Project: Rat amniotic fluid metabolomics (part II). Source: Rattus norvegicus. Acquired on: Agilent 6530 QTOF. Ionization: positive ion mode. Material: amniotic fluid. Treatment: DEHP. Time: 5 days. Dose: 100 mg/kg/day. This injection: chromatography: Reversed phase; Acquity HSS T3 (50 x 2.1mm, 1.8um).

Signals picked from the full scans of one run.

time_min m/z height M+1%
24.34 420.749 4.5e3 51
24.34 856.511 3.8e3 76
24.34 412.761 3.7e3 57
24.34 876.474 3.1e3 -
24.34 831.024 2.5e3 -
24.34 867.018 2.5e3 52
24.34 562.684 2.3e3 113
24.34 770.540 2.0e3 -
24.35 475.741 6.4e3 63
24.35 591.263 4.6e3 42
24.35 343.195 3.1e3 -
24.35 577.285 2.7e3 -
24.35 476.303 2.6e3 -
24.35 844.525 2.0e3 69
24.37 742.537 1.0e4 48
24.37 720.554 7.3e3 40
24.37 379.754 5.0e3 59
24.37 823.534 3.5e3 54
24.37 934.503 2.3e3 69
24.37 773.539 1.9e3 88
24.38 789.542 8.9e3 99
24.38 750.586 8.6e3 58
24.38 798.529 4.1e3 93
24.39 792.552 9.7e3 104
24.39 793.548 5.5e3 -
24.39 833.569 2.8e3 -
24.39 753.588 2.7e3 -
24.39 408.752 2.6e3 53
24.39 538.520 2.6e3 -
24.39 827.605 8.1e3 -
24.39 854.565 7.6e3 66
24.39 407.749 5.2e3 52
24.39 850.519 3.4e3 -
24.39 408.747 2.8e3 50
24.39 786.536 2.6e3 93
24.39 400.263 2.2e3 -
24.39 731.602 2.1e3 -
24.40 781.048 8.1e3 -
24.40 842.523 7.1e3 51
24.40 777.544 6.6e3 92
24.40 860.499 5.6e3 58
24.40 422.288 5.5e3 -
24.40 463.741 5.3e3 26
24.40 337.169 4.5e3 -
24.40 450.741 3.5e3 57
24.40 435.771 3.0e3 74
24.40 464.251 2.8e3 -
24.40 458.728 2.2e3 44
24.41 838.510 1.2e4 46
24.41 400.760 2.5e3 46
24.41 852.479 2.5e3 -
24.41 339.169 2.0e3 -
24.41 142.031 2.0e3 -
24.42 214.985 2.4e3 -
24.42 178.949 2.0e3 -
24.44 161.970 2.3e3 -
24.44 100.962 2.1e3 -
24.45 402.747 8.2e3 51
24.45 806.055 3.4e3 -
24.45 305.017 2.3e3 -
24.45 802.552 2.1e3 86
24.46 766.541 5.8e3 52
24.46 788.527 3.6e3 -
24.46 488.749 3.0e3 58
24.46 432.755 2.8e3 40
24.46 900.530 2.0e3 50
24.46 97.971 1.9e3 -
24.47 898.553 7.5e3 49
24.47 888.525 6.2e3 59
24.47 714.540 4.3e3 53
24.47 504.346 4.2e3 35
24.47 826.613 3.5e3 -
24.47 892.535 3.3e3 52
24.47 365.756 2.4e3 -
24.47 828.053 2.4e3 -
24.47 692.560 2.0e3 -
24.48 910.513 2.2e3 64
24.48 229.942 2.0e3 -
24.49 309.210 1.9e3 -
24.49 167.065 4.8e3 -
24.49 392.762 3.5e3 -
24.50 746.568 5.4e3 52
24.50 451.375 2.1e3 -
24.51 768.551 1.0e4 50
24.51 746.572 5.1e3 54
24.51 485.361 3.2e3 33
24.52 770.514 1.2e4 52
24.52 445.367 5.2e3 28
24.52 515.373 4.1e3 40
24.53 812.552 5.4e3 -
24.53 229.946 2.3e3 -
24.53 719.605 2.2e3 -
24.53 395.230 2.1e3 -
24.53 430.698 2.0e3 -
24.54 497.396 6.3e3 37
24.54 127.956 8.2e3 -
24.54 161.972 2.2e3 -
24.54 100.962 2.1e3 -
24.55 168.016 2.0e3 -
24.56 586.515 3.4e3 46
24.58 880.639 2.9e3 -
24.58 833.568 2.6e3 -
24.58 828.559 2.5e3 -
24.58 850.673 2.1e3 -
24.58 842.556 2.0e3 -
24.59 821.574 7.3e3 54
24.59 883.762 7.2e3 42
24.59 427.258 6.0e3 59
24.59 811.559 5.4e3 -
24.59 394.253 3.9e3 -
24.59 789.062 3.8e3 66
24.59 813.557 3.5e3 -
24.59 816.054 2.9e3 -
24.59 785.043 2.5e3 -
24.59 868.534 2.5e3 67
24.59 823.549 2.1e3 -
24.59 759.038 1.9e3 -
24.59 750.572 6.7e3 92
24.59 874.552 5.1e3 53
24.59 777.063 4.6e3 99
24.59 422.245 4.3e3 56
24.59 360.323 3.8e3 32
24.59 858.575 3.3e3 58
24.59 826.602 3.1e3 -
24.59 803.566 2.6e3 -
24.59 768.053 2.0e3 -
24.60 747.530 1.1e4 -
24.60 402.762 1.0e4 -
24.60 752.597 8.9e3 -
24.60 747.037 6.5e3 48
24.60 378.766 6.0e3 45
24.60 864.525 3.7e3 54
24.60 414.774 3.1e3 54
24.60 828.705 2.2e3 -
24.60 779.564 1.9e3 -
24.61 718.575 8.9e3 48
24.61 695.573 6.3e3 52
24.61 851.707 5.6e3 61
24.61 773.534 5.3e3 69
24.61 927.741 5.0e3 68
24.61 786.033 4.6e3 36
24.61 907.773 4.3e3 61
24.61 436.775 3.3e3 57
24.61 744.007 3.3e3 -
24.61 762.490 2.9e3 -
24.61 709.556 2.8e3 -
24.61 925.723 2.7e3 68
24.61 877.733 2.5e3 68
24.61 403.770 2.3e3 -
24.61 765.027 2.1e3 48
24.61 413.267 1.9e3 -
24.62 407.326 4.8e3 -
24.62 794.562 4.7e3 64
24.62 834.593 4.3e3 57
24.62 798.535 3.7e3 58
24.62 884.765 2.8e3 -
24.62 477.393 2.3e3 -
24.62 769.021 2.1e3 -
24.62 765.545 1.9e3 -
24.63 406.749 9.2e3 51
24.63 856.579 6.6e3 55
24.63 417.769 3.6e3 42
24.63 798.544 3.4e3 -
24.63 785.029 2.3e3 -
24.64 819.560 7.2e3 36
24.64 415.772 3.8e3 -
24.64 778.545 2.6e3 82
24.64 791.051 2.0e3 -
24.64 815.560 1.1e4 -
24.64 829.617 1.0e4 -
24.65 793.583 5.1e3 -
24.66 817.530 3.4e3 -
24.66 783.038 2.9e3 95
24.66 755.055 2.8e3 92
24.67 836.500 7.6e3 51
24.67 591.264 5.8e3 39
24.67 787.541 4.5e3 94
24.67 416.271 2.9e3 47
24.67 886.512 2.8e3 66
24.67 423.787 2.6e3 -
24.67 820.539 2.6e3 -
24.67 813.514 2.6e3 60
24.67 876.506 2.1e3 65
24.68 754.042 1.1e4 -
24.68 826.506 4.3e3 -
24.68 782.551 4.2e3 -
24.68 828.482 3.1e3 -
24.68 577.286 3.0e3 47
24.68 821.535 2.4e3 -
24.68 819.037 2.1e3 -
24.69 395.749 1.1e4 42
24.69 762.528 6.9e3 78
24.69 396.749 6.7e3 36
24.69 354.196 3.7e3 31
24.69 446.728 2.5e3 -
24.69 388.760 2.3e3 -
24.69 438.741 3.9e3 52
24.69 388.262 1.9e3 -
24.70 794.570 4.2e3 -
24.70 452.244 2.6e3 44
24.70 616.140 2.5e3 -
24.71 615.142 3.8e3 -
24.71 610.185 3.4e3 64
24.71 617.140 2.0e3 -
24.72 782.058 2.7e3 -
24.72 910.491 2.3e3 71
24.73 295.194 2.2e3 -
24.74 772.540 7.2e3 66
24.74 815.561 6.9e3 -
24.74 305.017 2.1e3 -
24.74 161.971 2.0e3 -
24.74 290.929 2.0e3 -
24.74 750.544 1.2e4 51
24.74 229.944 2.1e3 -
24.75 394.748 1.2e4 60
24.75 403.772 1.0e4 55
24.75 185.109 4.8e3 -
24.75 144.977 4.5e3 -
24.75 695.574 3.6e3 -
24.75 412.764 3.5e3 66
24.75 858.559 2.6e3 -
24.75 398.286 2.1e3 70
24.76 769.582 9.1e3 37
24.76 205.989 2.1e3 -
24.76 483.381 2.0e3 -
24.76 848.528 2.0e3 -
24.77 74.097 1.9e3 -
24.78 786.573 3.2e3 -
24.78 770.058 3.0e3 47
24.78 718.545 3.0e3 61
24.78 818.561 2.8e3 -
24.79 766.570 7.6e3 53
24.79 767.054 2.5e3 36
24.79 378.749 2.4e3 -
24.79 852.525 4.8e3 -
24.80 408.756 6.7e3 54
24.80 451.748 5.7e3 55
24.80 401.769 3.9e3 46
24.80 744.592 3.0e3 -
24.80 845.035 2.7e3 -
24.80 407.756 2.6e3 -
24.80 853.512 2.5e3 -
24.81 464.749 6.5e3 59
24.81 834.535 4.8e3 -
24.81 843.531 3.7e3 -
24.81 409.755 3.6e3 36
24.81 798.544 3.2e3 -
24.81 391.777 3.1e3 69
24.81 809.044 3.0e3 52
24.81 548.024 2.6e3 88
24.81 407.760 2.6e3 -
24.81 847.542 2.5e3 73
24.81 791.044 2.4e3 -
24.81 839.535 2.3e3 -
24.81 831.542 2.2e3 87
24.81 781.216 2.0e3 -
24.81 771.566 1.9e3 84
24.81 815.059 1.9e3 -
24.82 862.511 8.1e3 56
24.82 813.549 7.2e3 96
24.82 808.558 3.7e3 -
24.82 401.764 3.5e3 52
24.82 854.489 3.3e3 -
24.82 401.271 3.3e3 -
24.82 836.518 3.0e3 60
24.82 839.524 2.6e3 68
24.82 421.264 2.2e3 -
24.83 339.184 8.6e3 22
24.83 788.545 8.5e3 87
24.83 459.736 2.8e3 -
24.83 103.962 1.9e3 -
24.84 835.040 2.0e3 -
24.85 757.578 4.1e3 -
24.86 734.609 5.8e3 -
24.86 936.507 2.5e3 78
24.86 766.071 2.1e3 -
24.87 733.622 9.3e3 -
24.87 386.288 9.2e3 -
24.87 387.276 2.6e3 -
24.88 756.584 1.1e4 -
24.88 799.566 3.1e3 84
24.88 305.020 2.4e3 -
24.89 805.609 4.6e3 -
24.89 792.562 3.1e3 -
24.89 411.295 2.9e3 -
24.89 855.636 6.7e3 -
24.89 819.582 4.2e3 -
24.89 436.303 4.0e3 -
24.89 820.073 2.7e3 -
24.89 817.059 2.1e3 -
24.89 874.543 2.0e3 73
24.90 884.569 2.6e3 -
24.90 437.780 2.4e3 48
24.90 272.949 2.0e3 -
24.90 229.945 1.9e3 -
24.91 147.954 4.7e3 -
24.91 750.545 3.9e3 44
24.91 637.482 3.3e3 55
24.91 924.575 3.3e3 64
24.91 395.245 2.6e3 -
24.91 587.465 2.4e3 36
24.91 916.542 2.0e3 57
24.91 851.699 2.0e3 71
24.92 394.751 3.2e3 -
24.92 783.063 2.7e3 -
24.92 754.573 2.5e3 -
24.92 100.962 2.5e3 -
24.92 859.584 2.4e3 -
24.92 927.736 2.2e3 55
24.93 881.756 9.2e3 67
24.93 127.957 8.1e3 -
24.93 695.575 6.0e3 53
24.93 925.716 3.1e3 58
24.93 391.759 2.7e3 -
24.93 360.327 1.9e3 -
24.94 156.985 2.4e3 -
24.94 744.555 2.2e3 -
24.95 792.577 4.8e3 40
24.95 883.653 4.1e3 -
24.95 866.536 3.9e3 -
24.95 504.345 3.0e3 34
24.95 861.658 2.3e3 64
24.95 877.569 1.9e3 -
24.96 403.754 1.1e4 48
24.96 807.568 3.3e3 78
24.97 986.513 2.2e3 -
24.97 404.767 2.1e3 -
24.98 790.538 8.7e3 53
24.98 826.548 2.7e3 -
24.98 383.368 2.5e3 -
24.99 809.050 5.7e3 36
24.99 819.556 2.2e3 91
24.99 838.556 7.5e3 93
24.99 433.764 6.9e3 69
24.99 619.294 5.4e3 40
24.99 884.531 3.9e3 -
24.99 893.542 2.9e3 -
24.99 895.042 2.2e3 51
25.00 361.168 7.0e3 27
25.00 489.755 5.8e3 57
25.00 863.562 5.2e3 104
25.00 851.563 3.4e3 -
25.00 858.574 3.0e3 -
25.00 426.774 2.8e3 55
25.00 848.553 2.7e3 60
25.00 484.742 2.7e3 50
25.00 904.507 2.7e3 57
25.00 859.052 2.2e3 -
25.00 895.053 2.2e3 -
25.00 343.195 2.2e3 -
25.01 912.526 6.4e3 58
25.01 476.757 4.5e3 62
25.01 902.532 4.0e3 -
25.01 718.573 2.9e3 47
25.01 886.535 2.5e3 66
25.02 900.568 1.2e4 58
25.02 890.537 1.2e4 48
25.02 740.556 3.4e3 55
25.02 885.545 2.8e3 -
25.04 903.534 2.0e3 -
25.04 820.581 1.1e4 89
25.04 778.614 5.4e3 50
25.04 605.316 2.7e3 -
25.04 852.067 2.2e3 86
25.05 817.576 7.8e3 81
25.05 826.559 3.6e3 88
25.05 840.066 2.4e3 -
25.06 422.766 2.4e3 -
25.06 880.509 2.2e3 -
25.07 870.553 6.5e3 52
25.07 805.575 5.1e3 94
25.07 816.583 4.6e3 -
25.07 421.765 4.4e3 47
25.07 477.757 3.9e3 23
25.07 814.563 2.9e3 88
25.07 339.171 2.3e3 -
25.08 876.569 1.2e4 57
25.08 866.541 1.0e4 52
25.08 588.533 4.9e3 42
25.08 888.526 4.3e3 66
25.08 337.172 4.1e3 -
25.08 878.546 3.5e3 -
25.08 464.757 3.1e3 48
25.08 792.584 2.0e3 56
25.08 815.056 2.0e3 124
25.08 414.774 2.0e3 49
25.09 809.078 1.2e4 -
25.09 962.518 2.6e3 72
25.09 472.743 2.0e3 60
25.09 831.633 6.4e3 -
25.09 424.304 3.9e3 -
25.11 756.555 2.0e3 69
25.12 836.615 4.9e3 58
25.12 665.497 1.9e3 42
25.13 858.597 1.0e4 54
25.13 127.957 7.6e3 -
25.13 127.982 5.3e3 -
25.14 437.785 3.6e3 63
25.14 318.947 1.9e3 -
25.14 370.750 6.9e3 58
